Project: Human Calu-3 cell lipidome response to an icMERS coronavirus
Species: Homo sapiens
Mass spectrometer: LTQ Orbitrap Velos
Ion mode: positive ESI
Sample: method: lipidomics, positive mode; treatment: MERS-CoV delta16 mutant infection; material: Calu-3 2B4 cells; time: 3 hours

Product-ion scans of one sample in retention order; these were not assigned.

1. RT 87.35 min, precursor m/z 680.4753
masses: [246.2887, 309.2121, 378.8989, 509.4456, 513.1344, 521.0728, 537.4770, 548.5842, 551.4258, 552.4870, 561.6401, 562.5788, 567.4277, 574.4042, 585.4504, 592.5604, 593.6428, 595.3345, 596.0558, 598.1987, 599.2518, 603.4962, 606.5961, 620.5646, 621.5377, 622.4435, 623.3981, 624.4885, 628.6150, 644.7798, 645.6194, 649.8599, 652.1865, 662.0034, 662.6415, 663.5981]
heights: [54, 66, 48, 56, 77, 103, 108, 100, 79, 70, 60, 48, 54, 55, 72, 76, 54, 241, 151, 97, 136, 59, 71, 445, 240, 166, 238, 349, 58, 171, 156, 55, 48, 109, 1000, 678]

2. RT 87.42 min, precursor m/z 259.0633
masses: [127.0870, 155.9472, 156.9499, 159.1267, 171.0538, 173.1564, 176.9914, 184.0271, 185.1654, 189.1599, 197.1986, 199.0831, 200.0857, 201.1786, 203.0962, 211.1804, 213.2444, 215.1136, 216.1313, 217.0766, 223.2369, 240.2749, 241.1152, 242.0399]
heights: [32, 30, 474, 32, 31, 40, 243, 90, 104, 63, 60, 319, 86, 103, 100, 40, 76, 121, 39, 1000, 79, 246, 700, 259]

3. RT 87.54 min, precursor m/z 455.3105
masses: [171.0667, 251.2652, 267.1227, 269.1389, 281.2121, 297.1523, 307.1670, 309.1330, 315.1767, 323.2280, 325.1669, 329.2140, 330.2681, 359.1286, 367.2725, 369.2805, 370.1738, 371.1599, 373.0595, 374.0569, 381.2859, 383.2552, 384.2747, 391.9751, 393.2697, 395.2399, 396.1546, 397.2838, 411.1665, 413.2991, 419.3904, 436.3398, 437.3772, 438.4000, 446.7331, 447.3773]
heights: [70, 83, 152, 66, 77, 68, 103, 87, 240, 113, 182, 246, 66, 134, 163, 71, 171, 212, 523, 72, 107, 75, 69, 64, 68, 442, 99, 273, 85, 67, 165, 65, 1000, 294, 71, 69]

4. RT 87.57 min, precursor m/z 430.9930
masses: [98.9836, 104.9918, 142.8232, 184.9847, 208.9528, 210.9501, 227.0408, 311.2936, 312.2982, 316.9266, 342.0175, 343.0138, 344.6792, 346.6886, 352.8944, 356.9573, 402.9568]
heights: [1000, 462, 39, 39, 247, 87, 35, 869, 161, 52, 33, 62, 40, 39, 32, 34, 32]

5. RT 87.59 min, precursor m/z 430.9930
masses: [104.9946, 123.0032, 181.1201, 209.0075, 210.9586, 231.0896, 237.0627, 245.0732, 259.0264, 269.0413, 287.9410, 299.2260, 311.3144, 312.3025, 318.9028, 320.2069, 320.9875, 325.0617, 329.1369, 342.1101, 343.1310, 346.1012, 347.0595, 348.9820, 357.2303, 369.4044, 370.2753, 371.1822, 372.8587, 387.2941, 388.2813, 389.3016, 412.3250, 413.3991, 414.3823, 422.2950]
heights: [231, 49, 44, 102, 90, 40, 159, 43, 40, 101, 40, 40, 1000, 270, 582, 47, 931, 43, 42, 86, 218, 115, 69, 631, 49, 58, 44, 459, 446, 75, 69, 60, 231, 805, 148, 46]

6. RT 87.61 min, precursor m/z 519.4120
masses: [235.1496, 253.1186, 281.2478, 329.3621, 354.9691, 375.1842, 379.3242, 381.2718, 387.2871, 389.2785, 391.3863, 393.3197, 403.3821, 405.3192, 431.5034, 434.0416, 435.0427, 437.1429, 438.1466, 445.2481, 447.3018, 459.1348, 460.0583, 461.2853, 462.2524, 463.3940, 473.4522, 475.2661, 476.5566, 477.3812, 483.3017, 484.1472, 501.3928, 502.3853, 503.2654, 510.7899]
heights: [39, 43, 44, 50, 49, 55, 41, 46, 51, 39, 39, 49, 56, 49, 74, 110, 98, 170, 56, 155, 61, 245, 79, 324, 48, 38, 44, 137, 43, 62, 78, 38, 1000, 217, 74, 71]

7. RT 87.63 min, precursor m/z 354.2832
masses: [102.9877, 175.0519, 267.0345, 269.1422, 280.1754, 294.2379, 295.1628, 296.2065, 312.2664, 336.3174, 337.3075]
heights: [1000, 589, 37, 35, 34, 84, 32, 45, 35, 245, 275]

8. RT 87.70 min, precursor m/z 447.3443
masses: [85.0474, 99.0428, 141.0543, 148.9415, 288.1685, 289.1399, 307.1643, 429.3535, 431.1622]
heights: [284, 215, 943, 75, 60, 1000, 393, 60, 38]

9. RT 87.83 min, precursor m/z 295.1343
masses: [90.9850, 116.9673, 123.0802, 125.0572, 125.0952, 137.9999, 151.1600, 162.0005, 163.8565, 178.9735, 179.0264, 193.1209, 200.2289, 207.0990, 208.1467, 213.0096, 235.1300, 237.0570, 237.1104, 277.1364, 277.2126]
heights: [182, 257, 276, 166, 201, 596, 148, 261, 196, 473, 1000, 195, 171, 415, 182, 292, 375, 311, 265, 411, 580]

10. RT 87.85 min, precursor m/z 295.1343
masses: [99.1097, 123.0592, 125.0062, 135.1063, 137.0871, 139.0599, 149.0620, 155.0866, 157.0906, 159.1120, 165.0601, 177.1452, 179.0682, 181.1520, 191.0272, 193.1127, 195.1659, 197.0015, 203.2043, 209.1822, 211.1297, 213.0765, 221.2087, 223.1222, 225.1427, 233.1488, 235.1860, 236.0433, 237.1091, 238.1734, 239.1865, 253.0387, 259.2025, 276.1496, 277.1418, 278.1489]
heights: [37, 53, 58, 32, 83, 47, 52, 32, 47, 43, 68, 49, 93, 56, 33, 48, 43, 39, 59, 35, 57, 35, 77, 41, 56, 52, 220, 49, 339, 36, 79, 119, 182, 74, 1000, 233]

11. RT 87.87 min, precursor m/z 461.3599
masses: [84.9985, 99.0607, 140.9806, 148.9123, 155.0722, 197.0226, 289.0886, 301.3693, 303.0083, 307.1709, 313.1463, 321.1996, 329.2363, 333.2574, 335.3346, 343.2168, 373.3402, 376.0389, 377.1500, 379.1847, 387.1616, 401.2117, 402.2814, 403.2646, 404.2856, 405.3039, 415.3605, 417.3472, 419.0138, 425.1903, 442.7537, 443.3666, 444.2939, 452.0748, 452.9577, 461.3554]
heights: [230, 303, 367, 109, 271, 40, 579, 45, 662, 258, 39, 209, 105, 41, 59, 46, 77, 57, 79, 126, 121, 353, 101, 232, 44, 94, 60, 115, 44, 57, 47, 608, 196, 40, 88, 1000]

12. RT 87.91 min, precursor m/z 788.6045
masses: [183.9700, 449.3027, 505.3856, 506.4270, 545.6276, 552.7394, 560.6353, 603.5632, 625.3306, 645.5987, 647.6576, 649.1190, 672.4390, 678.8734, 684.5998, 687.0065, 690.5885, 703.5779, 704.6013, 707.0188, 715.5751, 726.2150, 726.9874, 728.4009, 729.4365, 730.4311, 731.3763, 735.4978, 736.4210, 744.9118, 745.6522, 752.7995, 753.5931, 769.7775, 770.7396, 771.6106]
heights: [1000, 32, 38, 56, 75, 136, 42, 141, 59, 46, 86, 54, 53, 34, 45, 39, 37, 162, 54, 91, 32, 46, 38, 292, 237, 138, 87, 32, 39, 51, 71, 32, 33, 104, 348, 193]

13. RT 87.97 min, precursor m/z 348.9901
masses: [123.1052, 137.0586, 167.0156, 177.0847, 186.8814, 193.0910, 195.0854, 203.1273, 205.0460, 209.1762, 219.0608, 229.0434, 243.1948, 249.1769, 251.1571, 261.1466, 263.0151, 265.1306, 266.9780, 272.9693, 288.1584, 289.1073, 290.1325, 291.1393, 293.1369, 303.2888, 305.1312, 306.2966, 307.1954, 313.1570, 330.2627, 331.2265, 332.1793, 340.8653]
heights: [56, 41, 39, 48, 36, 43, 69, 36, 72, 48, 52, 56, 87, 76, 69, 69, 35, 47, 373, 95, 41, 283, 35, 110, 37, 109, 72, 55, 107, 179, 158, 1000, 159, 31]

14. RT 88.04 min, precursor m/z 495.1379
masses: [217.0180, 259.0641, 327.0769, 383.1397, 439.2020]
heights: [34, 1000, 89, 361, 579]

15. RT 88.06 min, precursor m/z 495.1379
masses: [259.0183, 407.4344, 413.2348, 435.4054, 437.3622, 439.2237, 453.3031, 476.5777, 477.4120]
heights: [1000, 30, 49, 76, 46, 767, 35, 68, 162]

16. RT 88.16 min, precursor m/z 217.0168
masses: [59.0217, 110.9866, 114.1242, 128.9442, 135.0735, 155.0461, 156.0977, 157.0034, 158.0409, 173.0082, 175.0605, 176.0093, 189.1226, 198.9882]
heights: [39, 55, 35, 64, 60, 322, 42, 1000, 110, 350, 62, 58, 60, 344]

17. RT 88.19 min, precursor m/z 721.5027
masses: [124.9994, 184.0727, 185.0753, 199.7879, 250.8493, 316.9026, 502.7264, 503.3069, 523.9229, 573.2690, 658.9547]
heights: [70, 1000, 115, 43, 50, 131, 51, 50, 49, 55, 49]

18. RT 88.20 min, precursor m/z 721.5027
masses: [184.0481, 249.1089, 339.1617, 435.4343, 437.2299, 441.2958, 469.5295, 481.1675, 533.4714, 547.4398, 557.2463, 565.8021, 575.6630, 576.6469, 589.4202, 597.5830, 601.5649, 633.1496, 634.7350, 636.2438, 637.0735, 639.2164, 640.1342, 645.6401, 647.5444, 660.7020, 661.5679, 662.5524, 663.6863, 677.4351, 678.6191, 679.5276, 685.5266, 689.4296, 703.5582, 704.5775]
heights: [338, 84, 72, 82, 108, 73, 88, 73, 101, 117, 87, 108, 75, 84, 95, 157, 83, 109, 89, 120, 296, 278, 224, 77, 85, 202, 751, 163, 421, 134, 88, 84, 213, 78, 1000, 515]

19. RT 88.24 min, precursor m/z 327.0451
masses: [98.9836, 163.0340, 174.9916, 223.9941, 224.9782, 249.9735, 266.0049, 266.9857, 267.0094, 267.9920]
heights: [97, 35, 52, 189, 312, 112, 108, 1000, 257, 49]

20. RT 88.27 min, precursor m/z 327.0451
masses: [122.9539, 133.0720, 136.9799, 182.9572, 197.0197, 244.9933, 250.9792, 253.1587, 266.0664, 266.9925, 268.1423, 269.1330, 285.0552, 308.2918, 309.1835, 310.1948]
heights: [33, 66, 45, 39, 83, 138, 330, 55, 55, 1000, 30, 68, 43, 48, 287, 57]

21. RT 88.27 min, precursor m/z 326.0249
masses: [223.9776, 224.9783, 266.0052, 266.9885]
heights: [40, 196, 450, 1000]

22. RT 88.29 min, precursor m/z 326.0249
masses: [220.1457, 226.2154, 237.1837, 241.1558, 243.9358, 252.1758, 263.2855, 265.1076, 266.0199, 267.0113, 268.1782, 279.3360, 283.2022, 284.2863, 307.2446, 308.2059, 309.2469, 317.6879]
heights: [31, 35, 46, 52, 42, 44, 33, 110, 1000, 332, 60, 35, 35, 46, 182, 475, 134, 35]

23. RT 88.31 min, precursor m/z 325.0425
masses: [123.0352, 137.0835, 153.0439, 179.0582, 180.0666, 181.1193, 193.1393, 197.1284, 209.1839, 223.1790, 235.2069, 237.1810, 243.0996, 251.1646, 263.2317, 264.1516, 265.0387, 266.0113, 267.0954, 268.2578, 279.2453, 281.2354, 282.2189, 283.2339, 289.3591, 306.2835, 307.2498, 308.2466]
heights: [31, 30, 66, 54, 35, 113, 100, 39, 40, 61, 33, 95, 115, 102, 55, 90, 1000, 282, 209, 32, 145, 31, 48, 94, 135, 251, 774, 83]

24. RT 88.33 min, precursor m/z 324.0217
masses: [222.9760, 238.9989, 264.0025, 264.9863]
heights: [420, 48, 380, 1000]

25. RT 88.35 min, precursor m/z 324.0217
masses: [123.0787, 152.1231, 178.1931, 179.1077, 180.0420, 184.0959, 203.1859, 204.1096, 209.0448, 222.1102, 235.2913, 236.1572, 237.2510, 239.0555, 250.2927, 251.1529, 254.2294, 261.2629, 262.2066, 264.0721, 265.0198, 266.1171, 267.1818, 278.3056, 279.1456, 280.2681, 281.2607, 282.2436, 287.3276, 288.2918, 289.3044, 295.3197, 296.2813, 305.1744, 306.2435, 307.2116]
heights: [51, 74, 38, 156, 60, 41, 50, 62, 36, 39, 70, 79, 49, 216, 38, 70, 40, 47, 38, 467, 680, 252, 93, 104, 69, 60, 95, 91, 35, 63, 106, 41, 89, 484, 1000, 363]

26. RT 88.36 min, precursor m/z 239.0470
masses: [116.9676, 117.9709, 138.0000, 162.0000, 179.0265, 180.9945, 182.1535, 195.0356, 196.0390, 197.0403, 222.1849]
heights: [429, 191, 280, 160, 431, 195, 83, 424, 1000, 493, 37]

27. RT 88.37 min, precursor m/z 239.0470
masses: [89.1271, 133.0696, 138.1335, 178.1193, 179.0347, 181.1540, 182.1995, 193.1917, 195.0108, 196.0428, 197.0239, 203.2144, 221.2071, 222.1476]
heights: [36, 66, 43, 49, 1000, 74, 73, 59, 266, 640, 599, 37, 484, 97]

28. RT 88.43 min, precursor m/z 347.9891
masses: [138.0956, 151.1377, 153.0900, 177.1711, 187.0350, 189.9679, 195.1198, 205.1383, 219.0971, 220.1361, 235.1901, 240.1216, 246.1156, 256.2253, 259.2189, 260.1721, 261.9465, 271.2661, 276.2163, 284.2487, 285.1887, 287.7443, 289.3457, 290.2086, 292.2444, 302.3074, 304.2677, 305.2267, 306.0981, 307.0782, 313.3131, 320.2814, 329.3404, 330.2701, 331.2756, 334.1877]
heights: [68, 84, 160, 63, 65, 92, 93, 106, 64, 151, 54, 108, 76, 51, 70, 140, 139, 69, 79, 113, 101, 425, 69, 139, 81, 69, 61, 107, 50, 147, 73, 187, 203, 1000, 266, 59]

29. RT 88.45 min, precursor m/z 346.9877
masses: [95.1113, 121.0738, 151.1487, 177.1063, 186.9801, 201.1528, 206.9388, 208.0929, 209.0965, 211.1903, 219.2654, 220.9507, 239.0415, 259.2138, 260.9305, 262.1154, 265.0319, 269.2491, 275.2493, 282.2643, 285.2268, 287.1811, 289.1047, 291.1425, 301.3124, 303.2528, 305.2083, 311.2615, 313.1730, 315.1814, 319.3233, 328.2953, 329.2651, 330.1826, 343.3217, 345.1549]
heights: [45, 46, 103, 90, 193, 55, 39, 38, 100, 79, 58, 41, 43, 55, 57, 105, 258, 57, 47, 39, 125, 316, 227, 75, 130, 83, 58, 80, 39, 48, 97, 159, 1000, 197, 90, 44]

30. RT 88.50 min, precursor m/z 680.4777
masses: [396.3152, 415.4440, 420.4019, 425.4244, 460.4696, 495.4826, 497.4734, 506.2686, 511.1002, 513.2601, 517.2048, 530.7894, 541.2637, 549.4713, 568.3412, 579.1335, 594.3834, 595.2535, 596.2674, 598.7535, 599.5162, 603.4789, 606.4188, 607.3431, 619.9569, 620.5598, 621.5969, 622.5278, 623.3364, 624.5746, 635.6404, 637.1402, 644.5632, 645.7645, 662.5109, 663.5027]
heights: [62, 65, 63, 61, 96, 97, 70, 64, 63, 81, 68, 67, 82, 66, 115, 72, 109, 196, 181, 207, 110, 89, 84, 61, 86, 446, 195, 353, 120, 239, 67, 221, 89, 130, 1000, 697]

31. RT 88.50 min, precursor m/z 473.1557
masses: [103.0746, 104.9919, 109.0996, 116.9683, 195.0356, 195.0983, 211.0948, 227.0419, 237.0823, 280.1369, 288.0002, 296.9398, 312.8518, 320.9699, 324.8591, 334.1354, 361.1559, 376.4409, 387.4091, 390.1350, 399.1938, 417.2182, 440.1112]
heights: [88, 98, 45, 60, 744, 39, 43, 60, 474, 37, 37, 83, 36, 53, 37, 39, 301, 35, 46, 36, 45, 1000, 39]

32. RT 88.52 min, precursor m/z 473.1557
masses: [195.0673, 237.0126, 287.0634, 291.1274, 311.1910, 331.1343, 341.2755, 385.2337, 387.8499, 388.8524, 391.0948, 413.0865, 414.1789, 415.1240, 416.1611, 417.2242, 429.2396, 430.1013, 431.2022, 437.4160, 454.3716, 455.3328, 456.3107]
heights: [89, 1000, 35, 37, 31, 43, 32, 59, 71, 46, 98, 218, 38, 101, 59, 646, 36, 31, 38, 50, 102, 289, 90]

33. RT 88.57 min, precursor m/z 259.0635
masses: [103.0186, 114.8775, 132.9895, 149.1626, 156.9775, 163.1454, 171.2204, 174.1057, 177.0066, 181.1303, 184.2338, 197.0176, 198.1961, 199.0567, 201.1435, 203.0939, 215.1798, 216.9470, 217.7569, 223.2275, 230.0784, 231.2178, 240.1941, 241.1615, 242.2450]
heights: [30, 49, 40, 43, 562, 34, 32, 87, 126, 46, 56, 36, 99, 301, 117, 103, 80, 1000, 47, 74, 53, 51, 176, 431, 242]

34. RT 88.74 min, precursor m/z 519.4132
masses: [195.0436, 253.2100, 267.1620, 283.2395, 355.0764, 356.0279, 357.3163, 375.2554, 377.2283, 385.3481, 387.3269, 403.3109, 405.3877, 417.4197, 419.4453, 431.3922, 434.2048, 435.1620, 437.2265, 438.0565, 445.3304, 457.2779, 459.2984, 460.4745, 461.2852, 462.3774, 463.4526, 475.2525, 476.2785, 477.3160, 478.4102, 483.4331, 501.4460, 502.3921, 503.3600, 510.8369]
heights: [62, 39, 64, 43, 86, 39, 49, 38, 56, 38, 49, 59, 62, 45, 43, 61, 150, 69, 192, 56, 84, 53, 429, 97, 181, 77, 43, 67, 39, 79, 57, 71, 1000, 159, 48, 65]

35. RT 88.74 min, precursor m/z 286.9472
masses: [104.9919, 177.0671, 205.0435]
heights: [1000, 123, 36]

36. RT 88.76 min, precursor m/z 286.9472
masses: [104.9087, 155.1021, 176.9902, 193.0931, 203.2134, 205.1111, 213.1492, 223.0565, 225.1536, 226.2186, 227.0997, 229.0558, 243.1954, 244.2659, 245.1901, 251.2333, 255.1361, 259.2623, 268.2248, 269.2400, 270.1631]
heights: [1000, 34, 34, 46, 38, 151, 93, 36, 36, 74, 192, 165, 43, 90, 57, 45, 49, 50, 174, 383, 117]

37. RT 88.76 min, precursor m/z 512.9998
masses: [104.9919, 133.0854, 181.0840, 186.9937, 189.0484, 207.9582, 209.0798, 267.1198, 270.9608, 277.9705, 325.1593, 329.2408, 337.1970, 352.8705, 364.8655, 383.2023, 426.7902, 428.7948, 439.2266, 454.9720]
heights: [1000, 80, 103, 84, 64, 71, 91, 127, 65, 94, 184, 201, 60, 141, 106, 77, 91, 83, 152, 412]

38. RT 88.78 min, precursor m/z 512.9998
masses: [186.9437, 194.9015, 267.1663, 269.0980, 283.2325, 309.2354, 323.2222, 325.2558, 327.2285, 329.2300, 330.3675, 339.1633, 367.1583, 381.2262, 383.2626, 395.3543, 401.3255, 409.4333, 425.2094, 427.3896, 428.2563, 431.2198, 439.3618, 452.4663, 453.3556, 454.9199, 456.3857, 467.2447, 469.2138, 470.9702, 477.0258, 494.3481, 495.3689, 496.4164, 504.0099, 504.9386]
heights: [273, 66, 87, 63, 65, 74, 107, 110, 80, 200, 83, 59, 92, 59, 123, 64, 57, 71, 122, 69, 147, 335, 157, 158, 417, 532, 62, 72, 104, 89, 86, 332, 1000, 116, 221, 80]

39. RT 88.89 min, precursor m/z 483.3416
masses: [181.0286, 251.0999, 259.1148, 283.1835, 293.1319, 295.1728, 301.2034, 323.3240, 325.1424, 329.2512, 330.2066, 337.2295, 339.3929, 340.1957, 343.1111, 344.2034, 351.3290, 353.2195, 395.2017, 398.0966, 399.0922, 401.1338, 402.0793, 408.1531, 409.2831, 421.1373, 423.2036, 424.3953, 425.2667, 426.1669, 439.2783, 447.4106, 464.6522, 465.3368, 466.3420, 475.0534]
heights: [59, 66, 91, 65, 67, 75, 96, 65, 72, 321, 61, 61, 60, 60, 264, 75, 84, 90, 141, 156, 185, 229, 84, 70, 186, 111, 538, 97, 336, 65, 84, 143, 163, 1000, 334, 211]

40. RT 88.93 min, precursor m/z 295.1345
masses: [123.0219, 137.0760, 149.1112, 157.0764, 177.1068, 179.0080, 181.1038, 193.0506, 197.1349, 207.1461, 221.1239, 235.1254, 236.1659, 237.0994, 249.2050, 252.1844, 253.1999, 259.2097, 267.2813, 277.0830, 278.1591]
heights: [82, 50, 32, 41, 58, 115, 37, 42, 33, 85, 71, 245, 40, 255, 56, 45, 63, 78, 50, 1000, 89]
